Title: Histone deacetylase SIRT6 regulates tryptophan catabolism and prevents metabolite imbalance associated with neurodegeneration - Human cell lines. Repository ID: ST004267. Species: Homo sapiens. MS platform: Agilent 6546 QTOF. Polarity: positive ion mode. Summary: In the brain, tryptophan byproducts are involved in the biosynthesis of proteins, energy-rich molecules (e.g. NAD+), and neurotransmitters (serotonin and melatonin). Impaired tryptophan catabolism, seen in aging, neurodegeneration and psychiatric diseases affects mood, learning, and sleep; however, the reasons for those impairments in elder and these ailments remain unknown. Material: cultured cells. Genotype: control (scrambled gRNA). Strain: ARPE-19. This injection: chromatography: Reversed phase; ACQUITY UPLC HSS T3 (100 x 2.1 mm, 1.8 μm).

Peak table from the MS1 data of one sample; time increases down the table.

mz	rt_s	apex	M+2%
381.927	99	1.7e4	-
548.610	99	1.7e4	-
82.945	100	1.5e5	-
196.865	100	1.4e5	-
198.862	100	1.4e5	-
98.919	100	1.3e5	-
113.021	100	1.3e5	-
256.820	100	1.3e5	-
154.026	100	1.2e5	8
143.031	100	1.1e5	-
254.823	100	1.1e5	-
192.024	100	9.9e4	-
314.779	100	8.3e4	-
112.895	100	7.8e4	-
115.036	100	7.2e4	-
272.794	100	7.2e4	-
160.034	100	7.0e4	-
258.817	100	6.6e4	-
169.985	100	6.1e4	-
372.737	100	6.1e4	-
214.836	100	5.7e4	-
312.781	100	5.6e4	-
212.838	100	5.6e4	-
330.753	100	5.3e4	-
316.776	100	5.3e4	-
270.797	100	5.2e4	-
200.859	100	5.0e4	-
154.880	100	4.9e4	-
430.696	100	4.7e4	-
374.734	100	4.7e4	-
432.692	100	4.6e4	-
388.711	100	4.5e4	-
261.011	100	4.4e4	-
253.969	100	4.4e4	-
249.982	100	4.3e4	-
275.951	100	4.2e4	-
145.047	100	4.1e4	-
318.969	100	4.0e4	-
274.791	100	3.9e4	-
271.964	100	3.9e4	-
446.669	100	3.8e4	-
390.708	100	3.8e4	-
114.893	100	3.7e4	-
448.667	100	3.7e4	-
332.750	100	3.4e4	-
142.900	100	3.3e4	-
370.740	100	3.1e4	-
231.133	100	3.0e4	-
328.756	100	2.9e4	-
488.654	100	2.8e4	-
255.966	100	2.7e4	-
506.625	100	2.6e4	-
490.651	100	2.6e4	-
214.006	100	2.6e4	-
320.966	100	2.5e4	-
277.948	100	2.4e4	-
450.663	100	2.3e4	-
378.925	100	2.3e4	-
376.928	100	2.2e4	-
151.035	100	2.2e4	-
217.993	100	2.1e4	-
428.698	100	2.1e4	-
376.731	100	2.1e4	-
386.714	100	2.1e4	-
287.938	100	2.1e4	-
216.833	100	1.9e4	-
288.768	100	1.9e4	-
392.705	100	1.8e4	-
492.648	100	1.7e4	-
170.042	101	1.3e5	-
185.042	101	6.6e4	-
70.065	101	5.8e4	-
136.048	101	4.3e4	-
156.877	101	3.9e4	-
112.037	101	3.9e4	-
635.139	101	2.7e4	-
613.157	101	2.7e4	-
148.069	101	2.5e4	-
207.998	101	2.3e4	-
260.196	101	2.3e4	-
657.121	101	2.2e4	-
679.103	101	2.0e4	-
307.083	101	1.8e4	-
192.032	101	1.7e4	-
200.974	102	1.1e5	-
258.933	102	9.0e4	-
227.223	102	7.4e4	-
194.966	102	7.3e4	-
338.101	102	7.2e4	-
236.951	102	6.1e4	-
227.124	102	5.5e4	-
360.083	102	4.8e4	-
229.129	102	4.6e4	-
144.102	102	4.1e4	-
170.117	102	3.6e4	-
152.022	102	2.9e4	-
186.016	102	2.5e4	-
382.065	102	2.1e4	-
158.117	102	2.1e4	-
297.131	102	1.7e4	-
132.987	102	1.7e4	-
140.068	104	1.5e5	-
134.027	104	1.4e5	-
203.150	104	1.4e5	-
653.888	104	8.7e4	-
611.903	104	5.2e4	-
729.950	104	5.2e4	-
220.008	104	4.8e4	-
751.932	104	4.7e4	-
323.138	104	4.3e4	-
711.846	104	4.2e4	-
162.050	104	3.3e4	-
156.042	104	3.3e4	-
669.862	104	3.2e4	-
655.885	104	3.0e4	-
713.844	104	2.7e4	-
769.805	104	2.0e4	-
335.094	104	1.9e4	-
178.086	104	1.9e4	-
727.820	104	1.9e4	-
771.802	104	1.7e4	-
190.992	105	1.4e5	-
327.158	105	1.0e5	-
210.079	105	8.3e4	-
369.249	105	8.2e4	-
354.169	105	7.3e4	-
232.061	105	7.0e4	-
248.035	105	6.8e4	-
589.921	105	6.0e4	-
127.072	105	4.5e4	-
150.112	105	4.3e4	-
206.966	105	3.4e4	-
248.951	105	3.2e4	-
741.950	105	2.7e4	-
212.974	105	2.1e4	-
270.933	105	1.9e4	-
903.013	106	1.5e5	13
368.028	106	1.5e5	-
681.119	106	1.3e5	-
924.995	106	1.1e5	-
431.994	106	1.0e5	-
390.010	106	9.4e4	-
918.987	106	4.2e4	-
897.005	106	4.1e4	-
169.010	106	4.0e4	-
356.184	106	3.7e4	-
185.032	106	3.2e4	-
110.060	106	2.7e4	-
719.968	106	2.4e4	-
219.097	106	2.3e4	-
837.067	107	1.2e5	13
155.042	107	3.7e4	-
205.136	107	3.5e4	-
133.061	107	3.5e4	-
875.023	107	2.9e4	-
513.138	107	2.7e4	-
568.171	107	2.4e4	-
546.189	107	2.3e4	-
179.048	107	2.1e4	-
491.156	107	2.0e4	-
119.097	107	1.9e4	-
436.135	109	1.3e5	-
748.995	109	1.3e5	-
549.084	109	1.2e5	-
235.993	109	1.2e5	-
566.062	109	1.2e5	-
216.009	109	1.0e5	-
277.977	109	5.2e4	-
770.977	109	4.6e4	-
407.108	109	3.3e4	-
199.050	109	3.2e4	-
543.075	109	3.1e4	-
780.072	109	2.8e4	-
764.968	109	2.6e4	-
119.083	109	2.3e4	-
792.958	109	2.1e4	-
742.984	109	2.0e4	-
129.018	110	1.4e5	-
765.974	110	1.3e5	-
434.027	110	1.3e5	-
252.972	110	1.2e5	-
313.064	110	1.2e5	-
941.021	110	9.9e4	-
175.023	110	9.5e4	-
147.029	110	8.2e4	-
963.003	110	7.6e4	-
258.980	110	7.4e4	-
262.128	110	7.0e4	-
958.003	110	6.8e4	-
310.112	110	6.1e4	-
398.081	110	4.5e4	-
456.009	110	3.7e4	-
162.121	110	3.4e4	-
984.985	110	3.3e4	-
274.953	110	2.8e4	-
625.078	110	2.1e4	-
316.938	110	2.0e4	-
230.095	111	9.6e4	-
175.107	111	6.9e4	-
545.958	111	6.4e4	-
787.956	111	5.9e4	-
809.937	111	2.9e4	-
471.999	112	1.3e5	-
231.972	112	1.2e5	-
724.972	112	9.2e4	-
978.994	112	8.1e4	19
567.939	112	8.0e4	-
171.026	112	6.9e4	-
601.041	112	6.1e4	-
247.128	112	5.7e4	-
134.117	112	5.2e4	-
623.024	112	5.2e4	-
382.996	112	4.3e4	-
746.954	112	3.7e4	-
854.011	112	3.4e4	-
289.931	112	3.2e4	-
493.980	112	2.8e4	-
465.992	112	2.8e4	-
104.070	112	2.1e4	-
252.077	112	1.9e4	-
291.927	112	1.9e4	-
325.037	114	1.2e5	-
517.064	114	9.8e4	-
793.068	114	9.3e4	-
84.044	114	7.2e4	-
211.987	114	6.9e4	-
957.012	114	6.7e4	-
189.987	114	6.0e4	-
242.063	114	5.9e4	-
815.049	114	5.1e4	-
233.969	114	3.9e4	-
935.029	114	3.5e4	-
247.946	114	3.4e4	-
938.980	114	3.2e4	-
278.123	114	3.2e4	-
332.094	114	2.8e4	-
362.985	114	2.7e4	-
932.973	114	2.5e4	-
91.039	114	2.4e4	-
225.964	114	2.3e4	-
673.123	114	2.2e4	-
561.027	114	2.0e4	-
147.085	114	1.9e4	-
131.061	114	1.9e4	-
884.027	114	1.8e4	-
382.014	115	1.5e5	-
495.082	115	1.4e5	-
709.091	115	1.4e5	-
184.058	115	1.1e5	-
582.156	115	9.6e4	-
527.124	115	9.5e4	-
916.998	115	8.3e4	-
731.072	115	7.1e4	-
403.996	115	6.6e4	-
539.046	115	5.7e4	-
439.155	115	4.7e4	-
601.160	115	3.7e4	-
753.054	115	3.4e4	-
889.008	115	3.4e4	-
910.991	115	3.2e4	-
629.159	115	3.1e4	-
651.142	115	3.0e4	-
541.087	115	1.7e4	-
441.153	115	1.7e4	-
670.130	116	8.1e4	-
162.076	116	5.2e4	-
692.111	116	4.6e4	-
608.087	116	3.3e4	-
589.043	116	2.7e4	-
173.092	116	2.7e4	-
371.043	117	1.2e5	-
631.169	117	1.2e5	-
277.061	117	1.0e5	-
510.145	117	9.8e4	-
395.118	117	9.8e4	-
228.097	117	8.9e4	-
365.035	117	8.0e4	-
234.034	117	7.5e4	-
450.151	117	7.5e4	-
856.056	117	7.5e4	-
565.177	117	5.7e4	-
878.037	117	5.3e4	-
834.074	117	4.7e4	-
630.069	117	4.4e4	-
307.149	117	3.4e4	-
652.051	117	3.4e4	-
410.004	117	3.3e4	-
900.019	117	3.1e4	-
422.175	117	2.7e4	-
452.150	117	2.2e4	-
922.002	117	1.8e4	-
280.091	119	1.4e5	-
313.150	119	7.2e4	-
444.031	119	5.9e4	-
227.113	119	4.2e4	-
387.017	119	3.4e4	-
164.037	119	2.9e4	-
393.025	119	2.9e4	-
296.065	119	1.9e4	-
429.001	119	1.8e4	-
553.970	119	1.8e4	-
611.025	119	1.7e4	-
674.033	119	1.7e4	-
788.045	120	1.4e5	12
744.081	120	1.2e5	-
810.027	120	8.0e4	16
175.119	120	7.1e4	-
466.012	120	7.1e4	-
372.544	120	6.6e4	-
383.535	120	6.2e4	-
192.961	120	5.0e4	-
487.994	120	4.4e4	-
219.133	120	3.5e4	-
867.985	120	3.3e4	-
215.222	120	3.2e4	-
201.159	120	3.1e4	-
650.944	120	2.8e4	-
203.223	120	2.5e4	-
467.136	120	1.8e4	-
578.923	120	1.8e4	-
595.929	121	1.3e5	-
129.102	121	8.3e4	-
219.026	121	7.9e4	14
653.888	121	6.0e4	33
222.029	121	5.9e4	-
120.065	121	4.8e4	-
611.903	121	3.6e4	-
146.165	121	3.2e4	-
711.846	121	2.5e4	-
250.920	121	2.4e4	-
637.135	121	2.2e4	-
509.976	121	2.2e4	-
669.861	121	1.9e4	-
200.859	121	1.9e4	-
148.004	122	1.1e5	-
140.903	122	1.0e5	-
196.865	122	6.6e4	-
169.058	122	6.3e4	-
198.862	122	6.2e4	-
169.985	122	4.9e4	-
164.920	122	3.5e4	-
174.087	122	3.3e4	-
229.118	122	3.1e4	-
314.779	122	2.8e4	-
150.976	122	2.6e4	-
258.817	122	2.6e4	-
285.996	122	2.3e4	-
191.040	122	1.9e4	-
312.782	122	1.8e4	-
110.027	122	1.8e4	-
372.737	122	1.7e4	-
431.994	122	1.7e4	-
316.776	122	1.7e4	-
142.900	122	1.7e4	-
138.906	124	1.5e5	-
82.945	124	1.3e5	-
98.919	124	8.3e4	-
242.063	124	7.8e4	-
283.069	124	5.7e4	-
192.024	124	5.6e4	-
142.938	124	5.4e4	-
256.820	124	5.2e4	-
122.081	124	5.1e4	-
264.013	124	4.8e4	-
254.823	124	4.2e4	-
112.895	124	3.7e4	-
374.036	124	3.6e4	-
197.005	124	3.1e4	-
640.854	124	2.9e4	-
64.021	124	2.8e4	-
618.871	124	2.8e4	-
218.987	124	2.6e4	-
154.880	124	2.5e4	-
214.836	124	2.5e4	-
272.794	124	2.5e4	-
206.893	124	2.3e4	-
212.839	124	2.3e4	-
279.229	124	2.2e4	-
301.473	124	2.1e4	-
307.260	124	2.1e4	-
249.982	124	2.0e4	-
156.877	124	2.0e4	-
102.091	124	1.9e4	-
261.011	124	1.9e4	-
266.010	124	1.8e4	-
270.797	124	1.7e4	-
233.042	125	1.4e5	-
211.144	125	8.7e4	-
606.918	125	7.5e4	-
347.024	125	5.5e4	-
90.976	125	4.5e4	-
126.022	125	4.1e4	-
628.900	125	2.6e4	-
369.006	125	2.5e4	-
269.160	125	2.2e4	-
163.060	125	2.1e4	-
220.081	125	2.1e4	-
148.935	125	1.8e4	-
127.039	125	1.7e4	-
612.070	126	1.5e5	-
